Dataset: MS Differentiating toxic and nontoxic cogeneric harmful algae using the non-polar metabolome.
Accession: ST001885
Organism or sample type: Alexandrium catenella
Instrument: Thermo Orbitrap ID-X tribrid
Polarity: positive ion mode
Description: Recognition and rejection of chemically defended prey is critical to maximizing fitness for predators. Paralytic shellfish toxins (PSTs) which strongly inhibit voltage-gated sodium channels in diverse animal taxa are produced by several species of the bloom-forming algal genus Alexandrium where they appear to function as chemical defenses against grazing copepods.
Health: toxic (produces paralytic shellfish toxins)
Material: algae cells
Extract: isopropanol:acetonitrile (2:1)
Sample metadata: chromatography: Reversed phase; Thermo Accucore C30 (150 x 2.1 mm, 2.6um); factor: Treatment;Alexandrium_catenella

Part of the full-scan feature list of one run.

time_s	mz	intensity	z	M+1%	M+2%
483	1586.481	9.1e5	1	123	-
483	1500.124	8.2e5	1	72	-
483	1092.896	6.5e5	-	-	-
483	925.789	6.0e5	-	-	-
483	1702.415	5.7e5	1	116	-
483	859.758	5.7e5	-	-	-
483	1051.843	5.4e5	-	-	-
483	577.519	4.9e5	-	-	-
483	917.700	4.6e5	-	-	-
483	806.723	2.4e6	1	51	15
483	1270.974	1.2e6	1	82	-
483	1284.989	7.6e5	1	78	84
483	975.842	6.9e5	1	42	-
484	1621.429	4.2e6	1	100	-
484	1697.460	2.8e6	1	126	-
484	956.807	2.1e6	1	72	-
484	852.765	1.9e6	1	41	27
484	1652.399	1.0e6	1	121	-
484	1188.916	1.0e6	-	-	-
484	1205.851	6.4e5	1	105	-
484	948.822	5.3e5	-	-	-
485	1720.466	4.5e6	-	-	-
485	1595.413	1.1e6	1	81	-
485	980.828	7.1e5	-	-	-
485	1671.444	1.6e6	1	132	-
485	1185.000	1.1e6	1	72	-
485	1978.588	9.1e5	-	-	-
485	815.653	6.6e5	-	-	-
486	835.750	1.9e6	1	42	-
486	808.739	8.8e5	-	-	-
486	867.667	7.3e5	-	-	-
486	836.770	2.0e6	1	69	-
486	773.663	2.0e6	1	57	-
486	1086.869	7.4e5	-	-	-
486	876.799	6.0e5	-	-	-
486	1112.885	4.6e5	-	-	-
486	777.694	4.6e5	-	-	-
487	1519.382	3.1e6	1	87	50
487	1550.353	2.6e6	1	102	74
487	523.472	1.6e6	-	-	-
487	1476.073	1.5e6	1	56	-
487	877.805	7.3e5	-	-	-
487	1850.476	6.2e5	-	-	-
487	1678.414	1.2e6	1	153	-
487	1602.384	1.1e6	1	124	59
488	1482.273	2.4e6	1	96	68
488	854.760	1.1e6	-	-	-
488	1451.302	4.0e6	1	95	49
488	901.726	3.4e6	-	-	-
488	944.771	1.8e6	1	76	-
488	1475.069	1.4e6	-	-	-
488	973.805	1.1e6	-	-	-
488	1825.522	7.7e5	1	106	79
488	1630.407	5.7e5	-	-	-
489	1749.491	1.4e6	1	103	-
489	1704.432	6.6e5	-	-	-
490	1699.475	4.3e6	1	130	79
490	1024.833	3.0e6	1	61	29
490	875.789	2.2e6	1	36	-
490	1535.307	1.6e6	1	64	-
490	741.654	1.6e6	1	54	-
490	925.805	1.4e6	-	-	-
490	173.448	1.2e6	-	-	-
490	902.817	1.1e6	-	-	-
490	786.717	9.6e5	1	54	-
490	1681.435	7.5e5	-	-	-
490	548.475	6.7e5	-	-	-
490	940.833	4.3e6	1	81	20
490	756.690	3.8e6	1	44	-
490	727.638	3.7e6	1	46	-
490	1553.348	3.0e6	1	102	69
490	1776.510	2.0e6	1	87	-
490	852.713	1.9e6	-	-	-
490	1508.288	1.6e6	1	93	68
490	1728.501	1.5e6	-	-	-
490	1584.320	1.2e6	1	119	-
490	1144.927	1.1e6	1	80	-
490	1928.573	1.0e6	1	71	-
490	726.643	9.2e5	-	-	-
490	1851.537	8.0e5	1	105	-
490	547.472	7.9e5	-	-	-
490	1730.445	7.6e5	-	-	-
490	1558.303	6.8e5	-	-	-
490	1903.564	5.8e5	-	-	-
490	521.456	5.0e5	-	-	-
491	1388.176	4.5e6	1	65	30
491	1650.462	3.9e6	1	63	27
491	1118.911	2.9e6	1	74	23
491	832.739	2.4e6	-	-	-
491	902.729	2.3e6	1	35	-
491	742.675	1.1e6	-	-	-
491	1053.788	1.1e6	1	86	-
491	1877.554	1.0e6	1	115	-
491	1090.904	1.0e6	1	83	-
491	876.713	8.2e5	-	-	-
491	1733.432	8.0e5	-	-	-
491	1087.873	7.1e5	-	-	-
491	1158.942	6.0e5	-	-	-
491	1731.423	4.6e5	-	-	-
491	954.849	2.6e6	1	80	28
491	1132.927	2.0e6	1	77	-
491	1534.304	1.6e6	-	-	-
491	858.755	1.2e6	1	67	-
491	894.812	1.1e6	1	40	-
491	1705.435	1.0e6	1	52	-
492	851.710	3.6e6	-	-	-
492	1661.500	9.3e5	1	120	-
492	849.774	8.9e5	-	-	-
492	1654.414	6.0e5	1	128	68
492	1953.585	5.2e5	-	-	-
492	825.694	2.9e6	1	59	-
492	1114.901	2.5e6	1	88	41
492	1202.911	2.0e6	1	75	46
492	1822.497	5.7e5	1	105	-
493	478.389	3.5e6	1	26	-
493	492.405	1.2e6	1	38	-
493	853.716	5.8e5	-	-	-
493	926.818	4.8e5	-	-	-
493	1794.485	4.0e6	1	129	-
493	834.755	2.3e6	1	61	-
493	1605.379	1.4e6	1	118	59
493	1556.367	1.0e6	-	-	-
493	1214.932	5.8e5	1	93	-
493	279.159	4.9e5	-	-	-
494	900.792	3.9e6	1	34	-
494	955.794	3.0e6	-	-	-
494	954.791	3.0e6	-	-	-
494	877.726	2.4e6	1	67	-
494	978.848	2.0e6	-	-	-
494	969.867	1.6e6	1	64	-
494	1088.885	6.3e5	-	-	-
494	1756.461	5.7e5	1	154	-
494	1184.958	4.8e5	-	-	-
495	1858.509	6.9e5	1	148	-
495	1782.478	6.3e5	1	171	-
495	955.764	6.0e5	-	-	-
495	1126.879	4.9e5	-	-	-
495	1806.545	3.4e6	1	34	-
495	976.833	3.1e6	1	65	-
495	900.796	2.3e6	1	58	-
495	1005.868	1.2e6	-	-	-
495	901.791	1.0e6	-	-	-
495	928.833	1.0e6	-	-	-
496	1881.576	3.0e6	-	-	-
496	577.519	3.0e6	1	52	-
496	1702.494	2.5e6	1	63	42
496	173.448	2.1e6	-	-	-
496	953.833	6.2e5	-	-	-
496	1835.503	8.0e5	-	-	-
497	1879.569	3.1e6	-	-	-
497	173.449	2.9e6	-	-	-
497	963.812	2.2e6	1	58	-
497	649.519	1.9e6	-	-	-
497	623.504	1.3e6	-	-	-
497	1004.864	1.0e6	-	-	-
497	959.874	7.4e5	-	-	-
497	979.852	3.0e6	-	-	-
497	1009.890	2.8e6	-	-	-
497	551.504	1.7e6	1	58	-
497	914.868	1.0e6	-	-	-
497	930.808	8.6e5	-	-	-
497	1850.474	8.4e5	-	-	-
497	603.535	8.0e5	-	-	-
498	624.507	1.1e6	-	-	-
498	910.787	5.5e5	-	-	-
498	978.848	3.0e6	-	-	-
498	1832.493	1.9e6	1	147	85
498	939.820	1.1e6	1	87	-
498	1783.481	9.6e5	-	-	-
498	938.817	7.9e5	-	-	-
499	808.739	1.9e6	-	-	-
499	995.874	3.8e6	-	-	-
499	1806.477	1.6e6	1	143	96
499	952.833	1.5e6	-	-	-
499	1735.519	1.4e6	1	103	91
499	852.713	9.2e5	-	-	-
499	941.836	5.8e5	-	-	-
500	1153.899	1.7e6	1	64	-
500	964.833	1.5e6	-	-	-
500	1116.917	1.0e6	1	110	-
500	1781.465	8.0e5	-	-	-
500	955.764	7.0e5	-	-	-
500	1216.948	6.7e5	-	-	-
501	1868.504	2.4e6	-	-	-
501	1152.895	1.4e6	-	-	-
501	1882.580	1.1e6	-	-	-
501	1869.504	4.7e6	1	126	-
501	1880.573	3.6e6	-	-	-
501	1002.831	7.9e5	-	-	-
501	750.559	4.6e5	-	-	-
502	968.770	3.3e6	1	86	-
502	886.693	2.3e6	1	62	-
502	844.739	1.9e6	-	-	-
502	940.739	1.7e6	1	73	-
502	965.836	1.1e6	-	-	-
502	842.724	9.1e5	-	-	-
502	701.631	7.9e5	-	-	-
502	878.818	7.5e5	-	-	-
502	1031.883	7.1e5	-	-	-
502	1030.880	5.9e5	-	-	-
